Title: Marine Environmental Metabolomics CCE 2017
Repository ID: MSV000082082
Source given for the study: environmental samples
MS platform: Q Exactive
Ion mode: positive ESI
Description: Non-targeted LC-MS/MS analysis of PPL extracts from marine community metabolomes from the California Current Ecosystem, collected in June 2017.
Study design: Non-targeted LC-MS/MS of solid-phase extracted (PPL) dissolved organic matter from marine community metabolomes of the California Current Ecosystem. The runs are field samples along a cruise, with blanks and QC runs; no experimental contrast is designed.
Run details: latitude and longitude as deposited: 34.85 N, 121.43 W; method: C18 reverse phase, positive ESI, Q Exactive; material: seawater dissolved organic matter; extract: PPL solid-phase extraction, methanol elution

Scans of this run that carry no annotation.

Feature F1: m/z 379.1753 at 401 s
379.1744: 999; 361.1650: 534; 315.1588: 389; 301.1431: 340; 343.1545: 290; 255.1380: 277; 333.1699: 269; 269.1537: 233; 287.1642: 208; 319.1542: 207; 283.1327: 193; 241.1226: 191; 297.1476: 190; 273.1484: 185

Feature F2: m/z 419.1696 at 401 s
419.1668: 999; 401.1533: 172; 355.1555: 93; 383.1431: 80; 401.2043: 80; 387.1396: 80; 327.1585: 77; 355.1890: 76; 295.1684: 75; 253.1217: 74; 373.2075: 73; 119.0856: 72; 109.0649: 71; 373.1615: 70

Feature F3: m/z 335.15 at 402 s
335.1475: 999; 317.1747: 308; 317.1382: 300; 289.1434: 294; 271.1329: 229; 271.1689: 208; 243.1375: 197; 299.1641: 192; 229.1226: 185; 275.1283: 180; 289.1793: 174; 257.1172: 173; 173.0962: 161; 187.1119: 153

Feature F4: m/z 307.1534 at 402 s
307.1530: 999; 289.1435: 450; 261.1483: 358; 243.1383: 320; 187.1120: 294; 271.1691: 271; 289.1798: 263; 173.0963: 255; 229.1225: 254; 201.1276: 253; 159.1170: 237; 247.1323: 227; 109.0649: 226; 173.1326: 212

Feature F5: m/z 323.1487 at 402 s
323.1474: 999; 305.1745: 541; 259.1330: 459; 305.1382: 433; 217.1226: 378; 277.1434: 371; 287.1639: 367; 245.1172: 352; 231.1380: 337; 203.1069: 311; 263.1276: 301; 133.1010: 271; 245.1535: 265; 171.1170: 254

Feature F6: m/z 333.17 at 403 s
333.1692: 999; 315.1587: 496; 287.1641: 410; 269.1531: 373; 227.1068: 222; 269.1197: 217; 297.1482: 212; 315.1222: 206; 287.1276: 195; 171.1167: 191; 213.1273: 178; 227.1425: 173; 273.1473: 166; 145.1016: 154

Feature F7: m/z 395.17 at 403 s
395.1700: 999; 377.1576: 449; 317.1385: 400; 331.1537: 370; 299.1274: 314; 271.1332: 304; 285.1478: 303; 363.1435: 301; 359.1474: 290; 349.1657: 279; 257.1173: 262; 173.0963: 261; 335.1481: 254; 243.1376: 250

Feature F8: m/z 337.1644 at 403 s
337.1636: 999; 319.1543: 754; 273.1485: 516; 291.1588: 416; 231.1388: 359; 301.1433: 320; 245.1536: 317; 259.1322: 300; 217.1224: 260; 255.1377: 248; 213.1275: 241; 171.1167: 239; 187.1119: 225; 203.1069: 206

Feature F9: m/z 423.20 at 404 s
405.1964: 999; 359.1854: 697; 327.1595: 680; 387.1831: 640; 317.1385: 584; 109.0649: 568; 271.1332: 538; 107.0856: 531; 145.1009: 526; 285.1486: 516; 157.1009: 508; 405.1520: 507; 345.1708: 505; 173.0965: 497

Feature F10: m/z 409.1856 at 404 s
409.1910: 999; 391.1760: 862; 345.1702: 655; 373.1626: 599; 331.1541: 549; 285.1486: 548; 327.1595: 535; 313.1433: 503; 271.1331: 457; 229.1225: 440; 363.1814: 420; 119.0858: 391; 257.1532: 389; 303.1596: 384

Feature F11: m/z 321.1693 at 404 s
321.1693: 999; 303.1588: 567; 275.1641: 319; 257.1537: 308; 285.1482: 265; 261.1480: 221; 215.1072: 220; 303.1223: 212; 243.1378: 204; 157.1013: 200; 173.0966: 194; 187.1118: 185; 159.1171: 177; 275.1278: 170

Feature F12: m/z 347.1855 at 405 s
347.1853: 999; 329.1751: 658; 283.1691: 495; 311.1638: 420; 201.1276: 418; 269.1537: 363; 329.1385: 328; 301.1799: 315; 173.1324: 312; 287.1639: 292; 229.1226: 287; 301.1433: 268; 241.1220: 260; 161.0964: 227

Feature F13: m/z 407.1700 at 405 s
407.1683: 999; 389.1538: 217; 389.2020: 213; 361.1653: 161; 297.1482: 150; 329.1380: 148; 283.1331: 147; 343.1562: 143; 343.1922: 142; 255.1380: 131; 375.1434: 131; 371.1911: 130; 325.1800: 129; 283.1690: 129

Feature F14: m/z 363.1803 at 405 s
363.1808: 999; 345.1706: 656; 299.1640: 431; 317.1750: 391; 327.1597: 332; 271.1685: 217; 285.1487: 214; 257.1529: 214; 187.1121: 206; 317.1383: 194; 211.1480: 191; 271.1334: 188; 157.1016: 183; 345.1331: 183

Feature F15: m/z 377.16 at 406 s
377.1584: 999; 359.1489: 244; 359.1867: 235; 331.1542: 187; 341.1759: 167; 313.1430: 145; 313.1796: 138; 341.1380: 132; 271.1333: 129; 331.1906: 128; 225.1275: 126; 285.1488: 120; 211.1121: 118; 345.1335: 111

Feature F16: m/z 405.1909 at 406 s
405.1911: 999; 387.1813: 273; 387.1363: 233; 369.1662: 211; 359.1871: 209; 341.1754: 191; 327.1588: 189; 323.1638: 182; 267.1377: 177; 295.1689: 166; 157.1012: 159; 145.1009: 158; 281.1535: 151; 109.0647: 148

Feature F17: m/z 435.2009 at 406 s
417.1962: 999; 399.1802: 663; 371.1854: 575; 357.1703: 503; 311.1635: 481; 339.1588: 466; 389.2023: 453; 403.1323: 441; 297.1476: 419; 187.1118: 418; 133.1013: 408; 353.1750: 401; 269.1536: 401; 119.0855: 395

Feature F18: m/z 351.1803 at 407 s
351.1798: 999; 333.1691: 739; 287.1640: 455; 315.1587: 365; 273.1485: 340; 305.1745: 336; 333.1326: 269; 305.1380: 267; 245.1534: 252; 159.1172: 248; 269.1537: 235; 259.1695: 229; 213.1277: 228; 171.1168: 228

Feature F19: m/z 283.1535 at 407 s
181.0861: 999; 223.1329: 900; 265.1431: 749; 113.0598: 549; 107.0855: 531; 205.1225: 419; 181.1220: 417; 238.0994: 391; 225.1124: 351; 283.1541: 339; 163.1120: 307; 111.0805: 295; 266.0939: 293; 177.1276: 285

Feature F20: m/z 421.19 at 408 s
421.1848: 999; 403.1745: 301; 357.1701: 289; 385.1631: 273; 297.1478: 198; 343.1544: 194; 311.1636: 192; 361.1648: 184; 133.1013: 160; 145.1009: 156; 325.1433: 156; 171.1174: 149; 135.0805: 149; 315.1583: 147

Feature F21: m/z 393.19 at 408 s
393.1920: 999; 375.1805: 628; 357.1701: 526; 329.1746: 514; 375.1418: 459; 315.1588: 432; 287.1639: 361; 329.1383: 335; 311.1634: 321; 347.1867: 319; 227.1070: 318; 269.1526: 303; 255.1388: 298; 241.1234: 293

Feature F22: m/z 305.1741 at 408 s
305.1743: 999; 287.1639: 399; 245.1535: 245; 227.1433: 225; 231.1019: 223; 259.1690: 212; 189.0910: 191; 287.1297: 171; 259.1330: 171; 269.1534: 167; 241.1592: 151; 171.1170: 145; 157.1015: 141; 241.1224: 140

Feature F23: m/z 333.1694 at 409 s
333.1691: 999; 315.1585: 523; 269.1539: 427; 287.1643: 394; 301.1174: 342; 157.1014: 307; 255.1373: 210; 273.1490: 207; 297.1480: 182; 203.1066: 180; 213.1273: 175; 287.1282: 172; 227.1435: 170; 315.1230: 170

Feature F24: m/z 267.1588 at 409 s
267.1588: 999; 151.0755: 773; 249.1485: 524; 193.0860: 452; 189.1274: 408; 211.0965: 279; 235.1328: 220; 207.1015: 170; 119.0856: 156; 207.1377: 128; 147.1170: 128; 107.0856: 116; 133.1012: 111; 231.1385: 104

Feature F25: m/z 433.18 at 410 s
415.1696: 999; 369.1700: 584; 401.1617: 527; 415.2166: 492; 397.1638: 492; 323.1640: 480; 159.1168: 479; 341.1753: 469; 145.1014: 463; 109.0650: 455; 107.0857: 445; 157.1014: 436; 173.0963: 435; 133.1014: 424

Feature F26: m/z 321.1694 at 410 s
321.1691: 999; 303.1586: 425; 257.1534: 262; 243.1380: 228; 285.1483: 222; 275.1644: 221; 123.0805: 195; 261.1482: 191; 173.1324: 167; 201.1273: 165; 137.0963: 146; 173.0963: 139; 215.1430: 129; 157.1011: 128

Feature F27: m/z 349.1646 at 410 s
349.1644: 999; 331.1538: 487; 303.1589: 380; 285.1487: 365; 243.1382: 284; 313.1427: 241; 289.1436: 234; 257.1533: 224; 331.1910: 215; 229.1224: 192; 271.1330: 181; 157.1013: 168; 187.1117: 161; 197.1324: 160

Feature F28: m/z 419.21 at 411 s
419.2101: 999; 401.2031: 546; 401.1505: 489; 387.1427: 379; 355.1530: 357; 383.1855: 340; 313.1434: 326; 355.1899: 324; 119.0859: 311; 373.1617: 301; 341.1737: 300; 295.1329: 278; 341.1396: 278; 309.1483: 271

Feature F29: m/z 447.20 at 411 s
429.1937: 999; 383.1848: 750; 109.0650: 683; 411.1777: 672; 107.0855: 594; 93.0699: 524; 123.0805: 502; 105.0700: 491; 119.0854: 478; 133.1014: 472; 131.0856: 449; 135.0804: 439; 415.1367: 429; 365.1760: 424

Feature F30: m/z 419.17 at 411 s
419.1676: 999; 401.1508: 140; 401.2038: 132; 355.1919: 105; 355.1556: 85; 383.1853: 83; 295.1318: 79; 109.0648: 71; 373.1645: 71; 359.1494: 70; 313.1426: 70; 119.0855: 69; 157.1013: 68; 121.1012: 68

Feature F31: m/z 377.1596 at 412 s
377.1581: 999; 359.1484: 305; 359.1866: 201; 313.1426: 179; 331.1542: 178; 313.1796: 143; 299.1638: 141; 341.1759: 140; 299.1279: 135; 225.1281: 130; 285.1482: 119; 257.1172: 117; 271.1326: 115; 253.1226: 114

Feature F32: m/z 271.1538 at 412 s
169.0863: 999; 193.1225: 604; 221.1176: 541; 111.0807: 424; 253.1428: 420; 179.1066: 308; 133.1014: 245; 211.1314: 240; 175.1121: 232; 161.0964: 224; 119.0856: 211; 165.1278: 200; 109.0648: 195; 151.0756: 186

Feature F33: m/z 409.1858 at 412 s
409.1894: 999; 391.1753: 513; 331.1536: 463; 345.1701: 457; 373.1649: 420; 313.1430: 410; 327.1584: 353; 285.1484: 310; 359.1490: 258; 377.1598: 250; 363.1812: 248; 271.1324: 239; 267.1378: 235; 349.1671: 222

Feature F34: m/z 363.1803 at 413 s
363.1800: 999; 345.1701: 582; 299.1639: 429; 327.1591: 382; 317.1749: 363; 257.1537: 357; 285.1484: 337; 271.1675: 240; 303.1594: 234; 215.1074: 229; 159.1170: 222; 345.1331: 211; 229.1223: 209; 107.0857: 208

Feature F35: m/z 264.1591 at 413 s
190.1227: 999; 264.1597: 121; 91.0543: 57; 173.0963: 56; 232.0990: 43

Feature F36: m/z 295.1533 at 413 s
231.1380: 999; 277.1433: 925; 121.1013: 738; 295.1528: 737; 259.1326: 644; 191.1068: 566; 249.1481: 473; 217.1228: 471; 189.1275: 431; 111.0442: 414; 175.1118: 380; 161.1328: 376; 213.1279: 356; 173.0964: 339

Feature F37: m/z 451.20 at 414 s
451.2044: 999; 433.1809: 333; 415.1685: 288; 387.1805: 284; 107.0858: 276; 355.1528: 268; 419.1752: 264; 95.0854: 255; 109.0650: 247; 341.1379: 242; 327.1591: 240; 447.3469: 237; 123.0805: 234; 373.1662: 234

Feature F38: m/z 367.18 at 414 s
349.1648: 999; 331.1906: 971; 243.1379: 831; 331.1528: 797; 303.1583: 731; 229.1223: 705; 285.1479: 682; 271.1327: 682; 275.1276: 640; 289.1432: 636; 321.1689: 589; 109.0648: 534; 215.1076: 532; 261.1485: 524

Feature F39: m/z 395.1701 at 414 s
395.1698: 999; 377.1567: 546; 331.1537: 405; 317.1379: 399; 271.1326: 325; 363.1406: 290; 359.1476: 289; 299.1271: 285; 349.1653: 274; 275.1279: 258; 359.1847: 258; 229.1223: 254; 257.1177: 241; 107.0854: 240

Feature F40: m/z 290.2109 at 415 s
290.2113: 999; 91.0543: 819; 131.0856: 760; 117.0699: 738; 237.1642: 335; 272.2007: 282; 272.1093: 237; 143.0854: 235; 109.1012: 215; 105.0701: 214; 181.1011: 211; 129.0699: 208; 81.0701: 162; 258.1130: 156

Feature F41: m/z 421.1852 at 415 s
421.1844: 999; 403.1717: 312; 343.1546: 190; 357.1691: 184; 385.1597: 172; 375.1807: 169; 385.2079: 153; 109.0648: 151; 325.1434: 148; 311.1635: 144; 119.0855: 141; 161.0964: 137; 329.1747: 134; 315.1582: 133

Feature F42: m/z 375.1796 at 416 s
375.1790: 999; 357.1702: 148; 329.1753: 147; 311.1637: 99; 269.1530: 88; 283.1693: 86; 315.1586: 76; 107.0855: 70; 339.1599: 67; 297.1481: 63; 209.1324: 58; 283.1330: 57; 357.2079: 56; 171.1172: 56

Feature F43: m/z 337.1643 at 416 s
259.1328: 999; 319.1541: 831; 337.1633: 795; 273.1485: 432; 301.1432: 355; 291.1590: 312; 231.1382: 290; 213.1277: 286; 245.1541: 257; 255.1381: 210; 171.1167: 196; 217.1229: 175; 227.1433: 175; 185.1322: 174

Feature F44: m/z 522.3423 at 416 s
522.3438: 999; 110.0966: 458; 434.3267: 160; 504.3313: 153; 416.3142: 67; 486.3216: 53; 109.0647: 33; 107.0857: 22; 81.0701: 20; 93.0699: 19; 447.3485: 19; 119.0854: 19

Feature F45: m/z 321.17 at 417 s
321.1693: 999; 303.1586: 594; 115.0755: 470; 275.1642: 364; 257.1537: 330; 243.1384: 279; 285.1481: 240; 261.1497: 230; 145.1014: 221; 139.0753: 218; 215.1431: 217; 215.1071: 204; 171.1167: 200; 159.1166: 185

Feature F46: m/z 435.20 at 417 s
417.1933: 999; 371.1867: 618; 357.1725: 555; 403.1830: 490; 107.0856: 479; 389.1995: 473; 339.1621: 456; 353.1755: 443; 329.1750: 435; 109.0648: 418; 311.1635: 417; 123.0808: 413; 161.0961: 411; 399.1801: 404

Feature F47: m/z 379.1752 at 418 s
379.1743: 999; 361.1647: 486; 315.1586: 419; 301.1431: 386; 343.1541: 336; 333.1695: 330; 255.1380: 320; 283.1327: 314; 273.1483: 273; 319.1539: 246; 297.1480: 233; 213.1281: 229; 241.1225: 221; 287.1635: 219

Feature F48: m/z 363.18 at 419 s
363.1802: 999; 345.1703: 547; 299.1639: 420; 317.1749: 328; 327.1591: 324; 285.1484: 269; 271.1688: 251; 257.1532: 235; 239.1433: 198; 281.1531: 190; 225.1275: 179; 271.1333: 179; 229.1223: 174; 199.1118: 174

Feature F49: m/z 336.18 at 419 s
301.1431: 999; 319.1541: 922; 255.1382: 413; 241.1224: 264; 336.1822: 205; 259.1327: 177; 300.1603: 146; 283.1329: 125; 213.1278: 113; 273.1485: 94; 318.1746: 89; 259.0967: 87; 121.0649: 84; 199.1119: 84

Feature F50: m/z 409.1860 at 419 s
409.1921: 999; 391.1742: 561; 345.1707: 502; 313.1437: 480; 373.1647: 461; 331.1538: 442; 285.1483: 397; 359.1492: 360; 363.1819: 344; 299.1636: 292; 119.0859: 286; 267.1383: 286; 317.1748: 281; 157.1010: 277

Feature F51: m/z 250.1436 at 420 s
250.1438: 999; 190.1227: 349; 97.0649: 155; 162.0914: 81; 134.0965: 63; 162.1276: 62; 191.1307: 57; 172.1120: 38; 232.1329: 21; 148.1121: 21; 176.1059: 20; 94.0653: 17

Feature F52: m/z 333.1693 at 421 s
333.1690: 999; 287.1637: 882; 315.1586: 429; 269.1535: 288; 171.1172: 226; 157.1011: 211; 227.1431: 200; 273.1488: 179; 255.1383: 178; 297.1479: 177; 241.1576: 173; 213.1273: 166; 145.1010: 165; 241.1218: 155

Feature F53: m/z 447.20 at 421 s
429.1894: 999; 401.1980: 824; 369.1692: 647; 121.1012: 625; 429.1467: 613; 147.0803: 542; 105.0699: 538; 323.1636: 533; 415.1744: 519; 197.1325: 510; 95.0857: 507; 189.0913: 503; 173.0956: 502; 203.1066: 501

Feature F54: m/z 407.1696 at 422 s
407.1683: 999; 389.2014: 251; 123.0807: 196; 371.1872: 190; 389.1511: 189; 343.1560: 165; 375.1394: 157; 329.1383: 156; 343.1854: 155; 145.1011: 142; 269.1528: 132; 311.1607: 128; 329.1751: 125; 361.1609: 125

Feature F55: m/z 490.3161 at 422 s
490.3168: 999; 110.0965: 750; 472.3061: 380; 416.3164: 92; 93.0700: 34

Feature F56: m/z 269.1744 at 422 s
251.1642: 999; 167.1068: 850; 107.0856: 480; 193.1224: 382; 97.0649: 363; 125.0962: 310; 149.0962: 238; 269.1748: 230; 125.0599: 218; 209.1533: 215; 133.1011: 193; 135.0806: 171; 233.1537: 163; 121.1013: 156

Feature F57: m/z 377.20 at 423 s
377.1969: 999; 359.1865: 493; 359.1486: 472; 331.1540: 362; 341.1755: 345; 313.1795: 339; 313.1429: 325; 285.1481: 291; 271.1334: 290; 299.1643: 283; 331.1910: 257; 299.1281: 256; 267.1380: 245; 171.1165: 243

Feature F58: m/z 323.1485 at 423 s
323.1476: 999; 305.1746: 535; 305.1378: 414; 217.1230: 363; 259.1323: 349; 277.1438: 340; 259.0847: 325; 245.1170: 302; 287.1641: 283; 107.0856: 276; 159.1173: 276; 203.1070: 261; 259.1691: 250; 231.1382: 248

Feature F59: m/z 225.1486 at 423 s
109.1013: 999; 225.1486: 382; 149.0963: 290; 207.1380: 220; 121.1013: 204; 147.1170: 196; 189.1275: 174; 107.0856: 141; 165.1277: 130; 119.0856: 97; 95.0856: 94; 165.0914: 90; 99.0442: 88; 161.1327: 82

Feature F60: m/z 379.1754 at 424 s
379.1742: 999; 361.1649: 393; 315.1585: 389; 343.1544: 317; 301.1431: 295; 333.1674: 276; 255.1384: 275; 319.1549: 222; 273.1485: 211; 241.1237: 199; 347.1492: 198; 297.1482: 192; 259.1317: 191; 283.1331: 187

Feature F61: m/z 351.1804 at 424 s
101.0598: 999; 351.1797: 820; 333.1697: 761; 287.1640: 477; 315.1585: 376; 273.1485: 343; 305.1743: 313; 245.1540: 302; 269.1536: 288; 259.1335: 281; 259.1688: 275; 227.1435: 260; 145.1013: 258; 119.0858: 256

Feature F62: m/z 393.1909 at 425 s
331.1534: 999; 377.1563: 979; 317.1383: 963; 359.1874: 759; 377.2018: 749; 363.1430: 736; 359.1501: 706; 271.1326: 662; 285.1484: 650; 229.1224: 645; 349.1650: 631; 331.1906: 623; 145.1015: 619; 161.0963: 614

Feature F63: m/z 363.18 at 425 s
363.1798: 999; 345.1702: 434; 317.1745: 306; 299.1637: 302; 327.1589: 236; 285.1482: 197; 281.1534: 176; 257.1537: 172; 271.1677: 170; 303.1589: 146; 243.1384: 139; 145.1014: 137; 271.1364: 136; 171.1169: 136

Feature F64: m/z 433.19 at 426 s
433.1840: 999; 415.1690: 146; 401.1572: 107; 369.1668: 104; 157.1013: 93; 309.1487: 87; 387.1813: 86; 119.0857: 85; 107.0858: 81; 133.1015: 78; 93.0700: 76; 161.0965: 75; 105.0701: 73; 95.0856: 70

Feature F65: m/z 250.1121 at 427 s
182.0497: 999; 250.1122: 608; 194.0496: 145

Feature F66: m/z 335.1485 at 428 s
335.1471: 999; 317.1745: 369; 317.1384: 253; 271.1683: 233; 289.1436: 229; 289.1795: 226; 257.1171: 208; 299.1638: 197; 271.1351: 189; 215.1072: 182; 229.1225: 177; 243.1381: 173; 145.1011: 164; 257.1534: 157

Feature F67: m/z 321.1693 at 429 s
321.1689: 999; 303.1585: 430; 257.1536: 260; 275.1639: 248; 285.1483: 213; 243.1378: 200; 215.1435: 199; 261.1483: 197; 285.1102: 188; 277.1774: 177; 159.1171: 166; 187.1121: 158; 145.1015: 152; 173.0961: 149

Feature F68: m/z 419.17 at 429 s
419.1680: 999; 401.1581: 141; 401.2027: 139; 355.1920: 118; 383.1877: 115; 341.1760: 89; 373.2062: 89; 107.0856: 85; 119.0857: 84; 161.0964: 81; 121.1015: 80; 81.0702: 80; 159.0807: 79; 93.0701: 77

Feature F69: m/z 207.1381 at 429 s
207.1382: 999; 151.0756: 679; 189.1275: 597; 165.1276: 576; 109.1013: 572; 147.1170: 445; 179.1432: 269; 107.0856: 268; 161.1327: 240; 123.0805: 224; 119.0857: 181; 121.1013: 178; 109.0649: 173; 147.0806: 153

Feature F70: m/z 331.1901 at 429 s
331.1905: 999; 313.1793: 716; 285.1850: 171; 157.1014: 120; 267.1744: 87; 295.1693: 82; 285.1491: 70; 107.0857: 69; 313.1442: 62; 171.1171: 61; 239.1796: 60; 183.1167: 58; 199.1483: 56; 151.0753: 56

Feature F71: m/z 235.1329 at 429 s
235.1328: 999; 177.0912: 384; 151.0755: 373; 175.1119: 192; 189.1274: 163; 217.1224: 156; 147.1168: 132; 175.0755: 115; 161.1326: 110; 119.0857: 90; 161.0962: 88; 147.0804: 82; 133.1012: 78; 189.0909: 68

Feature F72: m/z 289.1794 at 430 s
289.1797: 999; 231.1382: 741; 271.1690: 347; 213.1276: 237; 229.1577: 192; 219.1384: 151; 189.1274: 145; 187.1120: 140; 205.1226: 137; 185.1328: 116; 85.0649: 105; 171.1170: 104; 175.0756: 99; 135.0806: 96

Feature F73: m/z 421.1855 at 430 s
421.1859: 999; 403.1722: 188; 385.1617: 167; 375.1795: 139; 389.1587: 137; 357.1701: 137; 297.1482: 130; 343.1553: 129; 331.1892: 126; 107.0855: 119; 241.1229: 116; 385.2092: 115; 269.1537: 115; 255.1392: 115

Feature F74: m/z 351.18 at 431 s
351.1798: 999; 333.1696: 887; 287.1636: 623; 315.1583: 571; 171.1168: 552; 319.1152: 545; 183.1166: 515; 273.1482: 501; 305.1746: 466; 119.0856: 459; 181.1007: 452; 93.0700: 447; 105.0700: 439; 159.1172: 409

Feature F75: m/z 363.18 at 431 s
363.1802: 999; 345.1703: 621; 299.1638: 394; 317.1747: 341; 327.1596: 331; 271.1693: 275; 285.1485: 255; 303.1591: 247; 257.1537: 236; 229.1227: 205; 171.1168: 192; 157.1016: 181; 281.1533: 167; 239.1439: 166

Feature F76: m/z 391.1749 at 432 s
149.0235: 999; 391.1740: 929; 373.1640: 233; 327.1584: 148; 345.1703: 144; 167.0341: 140; 119.0857: 133; 359.1474: 128; 217.1230: 125; 313.1434: 117; 355.1924: 112; 355.1532: 109; 373.2036: 108; 267.1383: 104

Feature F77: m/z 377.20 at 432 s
377.1957: 999; 359.1483: 285; 359.1867: 265; 331.1537: 239; 345.1335: 229; 331.1906: 188; 299.1640: 185; 299.1282: 168; 313.1432: 154; 313.1798: 154; 341.1738: 150; 171.1169: 138; 271.1646: 135; 285.1486: 131

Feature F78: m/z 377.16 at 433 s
377.1574: 999; 359.1486: 329; 359.1864: 211; 345.1335: 204; 313.1794: 197; 137.0598: 195; 81.0701: 179; 331.1539: 163; 313.1423: 149; 109.0649: 148; 341.1418: 143; 285.1480: 130; 341.1759: 129; 299.1629: 125

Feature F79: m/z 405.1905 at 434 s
405.1893: 999; 387.1798: 213; 369.1693: 175; 359.1865: 132; 341.1747: 116; 345.1710: 111; 327.1597: 106; 107.0855: 99; 299.1637: 99; 173.0961: 98; 267.1375: 97; 373.1253: 97; 105.0700: 92; 157.1014: 92

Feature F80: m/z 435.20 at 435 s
267.0579: 999; 417.1917: 835; 371.1865: 695; 399.1770: 579; 357.1698: 554; 329.1765: 530; 95.0492: 502; 403.1788: 496; 107.0860: 488; 109.0648: 477; 269.1540: 476; 133.1012: 474; 145.1014: 471; 311.1630: 442

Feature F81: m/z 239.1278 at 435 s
179.1068: 999; 161.0963: 487; 133.1013: 306; 207.1018: 293; 189.0911: 288; 107.0856: 205; 239.1279: 193; 135.1169: 187; 107.0492: 179; 147.0806: 127; 119.0857: 103; 127.0391: 96; 93.0700: 94; 105.0700: 81

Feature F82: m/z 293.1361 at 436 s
293.1364: 999; 275.1642: 171; 275.1280: 157; 247.1320: 140; 215.1070: 131; 187.1121: 128; 233.1174: 127; 145.1013: 124; 159.1172: 117; 173.0964: 115; 219.1384: 114; 201.1273: 99; 119.0857: 96; 107.0855: 95

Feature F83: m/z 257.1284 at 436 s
257.1294: 999; 229.1339: 554; 242.1053: 543; 228.0892: 389; 229.0983: 333; 212.1074: 219; 200.0944: 121; 241.0973: 93; 201.1394: 82; 240.1020: 72; 184.1120: 69; 197.0825: 65; 214.1073: 60; 179.1066: 59

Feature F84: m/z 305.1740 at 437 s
305.1737: 999; 287.1639: 484; 259.1696: 222; 263.1636: 188; 241.1589: 165; 269.1536: 162; 171.1174: 154; 245.1543: 153; 199.1117: 153; 157.1013: 152; 287.1275: 147; 159.1174: 140; 259.1321: 138; 185.1329: 136

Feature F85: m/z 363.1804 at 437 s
363.1797: 999; 345.1704: 445; 299.1641: 316; 317.1750: 292; 327.1585: 229; 271.1694: 224; 285.1488: 191; 257.1539: 183; 267.1383: 165; 303.1589: 163; 157.1016: 153; 239.1436: 152; 225.1287: 151; 211.1479: 146

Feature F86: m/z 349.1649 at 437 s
349.1639: 999; 331.1536: 308; 331.1906: 291; 303.1590: 266; 257.1536: 244; 285.1486: 244; 243.1382: 232; 271.1329: 211; 229.1231: 182; 313.1794: 168; 289.1433: 160; 183.1168: 152; 317.1388: 150; 197.1330: 145

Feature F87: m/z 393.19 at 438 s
393.1909: 999; 375.1807: 398; 329.1756: 303; 357.1700: 293; 315.1586: 291; 205.0843: 281; 297.1478: 270; 269.1537: 256; 241.1232: 223; 361.1660: 218; 287.1277: 211; 159.1172: 208; 107.0856: 206; 287.1639: 205

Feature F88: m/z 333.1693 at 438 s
333.1692: 999; 287.1641: 435; 315.1591: 387; 273.1488: 215; 269.1537: 201; 315.1956: 201; 227.1433: 184; 171.1171: 176; 255.1382: 174; 157.1015: 173; 241.1229: 170; 315.1223: 164; 119.0855: 163; 241.1595: 151

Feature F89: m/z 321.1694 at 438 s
321.1692: 999; 303.1590: 547; 275.1642: 393; 257.1532: 347; 261.1487: 342; 243.1381: 274; 285.1485: 267; 145.1014: 232; 123.0805: 209; 201.1272: 203; 187.1119: 186; 173.0962: 186; 229.1230: 185; 215.1428: 185

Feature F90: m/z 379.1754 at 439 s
379.1737: 999; 361.1644: 363; 315.1585: 360; 301.1430: 335; 361.2020: 327; 255.1384: 286; 343.1561: 260; 333.1700: 240; 319.1540: 227; 329.1750: 226; 343.1853: 217; 315.1953: 193; 273.1485: 189; 241.1227: 188

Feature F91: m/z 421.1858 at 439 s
421.1848: 999; 403.1703: 212; 357.1702: 154; 343.1551: 141; 315.1598: 138; 325.1438: 138; 109.0652: 124; 375.1797: 122; 297.1486: 120; 123.0806: 120; 119.0861: 120; 385.1601: 118; 93.0699: 114; 107.0858: 112
